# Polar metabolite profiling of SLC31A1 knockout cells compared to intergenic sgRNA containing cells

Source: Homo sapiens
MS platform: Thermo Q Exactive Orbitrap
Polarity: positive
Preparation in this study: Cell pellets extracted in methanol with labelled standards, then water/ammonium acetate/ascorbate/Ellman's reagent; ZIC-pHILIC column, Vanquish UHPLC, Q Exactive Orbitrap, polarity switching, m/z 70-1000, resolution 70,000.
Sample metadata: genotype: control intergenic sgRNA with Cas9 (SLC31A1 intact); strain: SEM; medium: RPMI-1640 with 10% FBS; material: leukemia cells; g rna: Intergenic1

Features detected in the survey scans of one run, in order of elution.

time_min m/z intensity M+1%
18.15 413.860 1.6e5 -
18.15 740.782 1.6e5 -
18.15 162.953 1.4e5 -
18.15 274.786 1.4e5 -
18.15 812.302 1.2e5 -
18.15 440.943 1.2e5 -
18.17 234.908 4.4e5 -
18.17 128.967 3.4e5 -
18.17 128.939 3.1e5 -
18.17 729.791 2.6e5 -
18.17 771.781 2.0e5 -
18.17 157.083 1.9e5 -
18.17 168.938 1.9e5 -
18.17 886.763 1.7e5 -
18.17 937.774 1.7e5 -
18.17 939.748 1.6e5 -
18.17 435.855 1.6e5 -
18.17 112.112 1.5e5 -
18.17 447.346 1.3e5 -
18.17 488.868 1.3e5 -
18.17 888.739 1.2e5 -
18.17 976.663 1.1e5 -
18.17 402.868 1.0e5 -
18.17 301.140 1.0e5 -
18.17 398.872 1.0e5 -
18.19 128.968 3.2e5 -
18.19 234.902 1.7e5 -
18.19 510.851 1.6e5 -
18.19 837.717 1.1e5 -
18.21 784.733 2.4e5 -
18.21 253.059 2.0e5 -
18.21 73.065 2.0e5 -
18.21 378.905 1.1e5 -
18.23 128.916 6.0e5 -
18.23 180.964 5.1e5 -
18.23 979.765 1.8e5 -
18.23 484.895 1.5e5 -
18.23 855.763 1.5e5 -
18.23 420.331 1.3e5 -
18.23 128.925 1.3e5 -
18.25 128.993 8.2e5 -
18.25 296.051 1.9e5 -
18.31 84.911 1.8e5 -
18.31 250.177 1.1e5 -
18.37 228.007 2.4e5 -
18.39 674.746 1.3e5 -
18.39 608.776 1.2e5 -
18.41 568.783 2.1e5 -
18.41 502.812 2.1e5 -
18.41 418.856 1.5e5 -
18.41 546.803 1.0e5 -
18.43 396.848 5.1e5 -
18.43 462.820 3.4e5 -
18.43 440.838 1.2e5 -
18.43 237.196 1.1e5 -
18.45 356.855 7.2e5 4
18.45 268.902 1.6e5 -
18.47 129.139 6.3e5 -
18.47 412.821 3.3e5 -
18.47 334.873 2.6e5 -
18.47 160.181 2.3e5 -
18.47 478.793 2.3e5 -
18.47 518.786 1.4e5 -
18.47 584.757 1.4e5 -
18.47 312.892 1.4e5 -
18.47 224.912 1.3e5 -
18.47 228.910 1.2e5 -
18.49 266.865 1.0e6 -
18.49 162.899 9.9e5 -
18.49 306.858 8.0e5 -
18.49 372.829 3.9e5 -
18.49 350.847 1.1e5 -
18.49 600.731 1.0e5 -
18.49 308.856 1.0e5 -
18.51 494.767 2.0e5 -
18.51 268.863 1.4e5 -
18.53 200.894 4.8e5 -
18.53 388.803 3.1e5 -
18.53 428.796 2.2e5 -
18.53 324.830 1.1e5 -
18.53 80.954 1.1e5 -
18.55 322.832 5.2e5 -
18.55 421.173 1.8e5 19
18.55 510.742 1.7e5 -
18.55 444.770 1.6e5 -
18.55 429.239 1.0e5 -
18.57 282.839 8.3e5 -
18.57 526.716 1.3e5 -
18.59 404.777 2.4e5 -
18.59 284.837 1.8e5 -
18.59 340.804 1.1e5 -
18.61 96.928 4.2e5 -
18.61 216.868 3.2e5 -
18.61 277.095 3.0e5 16
18.61 210.089 1.9e5 -
18.61 382.795 1.1e5 -
18.63 354.779 2.0e5 -
18.65 243.980 6.8e5 7
18.65 298.813 6.3e5 -
18.65 338.805 3.7e5 -
18.65 420.751 2.0e5 -
18.65 300.811 1.7e5 -
18.65 460.744 1.3e5 -
18.67 332.162 3.2e5 -
18.67 198.923 2.4e5 -
18.67 314.787 1.7e5 -
18.69 232.040 1.0e5 -
18.77 184.073 1.2e5 -
18.87 494.767 1.0e5 -
18.91 372.829 2.2e5 -
18.93 412.822 1.3e5 -
18.99 290.884 3.6e5 -
18.99 168.069 1.2e5 -
19.01 250.891 4.6e5 -
19.03 228.196 2.6e5 -
19.07 356.855 1.8e5 -
19.10 274.910 2.2e5 -
19.10 168.946 1.5e5 -
19.16 202.918 1.1e5 -
19.18 234.918 2.8e5 -
19.20 173.117 1.3e5 -
19.20 383.217 1.3e5 -
19.24 149.060 1.1e5 -
19.40 172.133 1.0e6 -
19.42 277.180 1.0e5 -
19.46 213.094 1.0e5 -
19.48 186.944 1.7e5 -
19.48 390.877 1.2e5 -
19.55 173.137 1.1e5 -
19.63 212.084 1.7e5 -
19.65 194.118 2.9e5 -
19.65 175.119 1.4e5 -
19.73 313.175 1.4e5 -
19.73 213.094 1.0e5 -
19.77 438.840 1.1e5 -
19.79 276.195 1.1e6 -
19.79 120.024 1.0e5 -
19.81 316.188 1.9e5 -
19.81 236.072 1.1e5 -
19.83 212.106 1.6e5 -
19.85 194.085 5.8e5 -
19.85 240.142 2.1e5 -
19.85 161.096 1.5e5 -
19.87 190.107 3.7e5 -
19.87 164.067 3.3e5 11
19.87 297.960 2.2e5 -
19.89 273.960 1.4e5 -
19.91 241.154 2.6e5 -
19.91 405.199 1.6e5 -
19.93 193.095 3.3e5 11
19.93 119.040 2.1e5 -
19.93 198.001 1.9e5 -
19.93 375.937 1.8e5 -
19.93 235.080 1.8e5 -
19.93 120.065 1.3e5 -
19.93 221.017 1.2e5 -
19.95 123.040 4.7e5 -
19.95 197.017 2.5e5 -
19.95 102.055 1.6e5 -
19.95 233.967 1.1e5 -
19.95 139.018 1.0e5 -
19.97 374.903 3.5e5 18
19.97 86.060 2.0e5 -
19.97 452.880 1.3e5 -
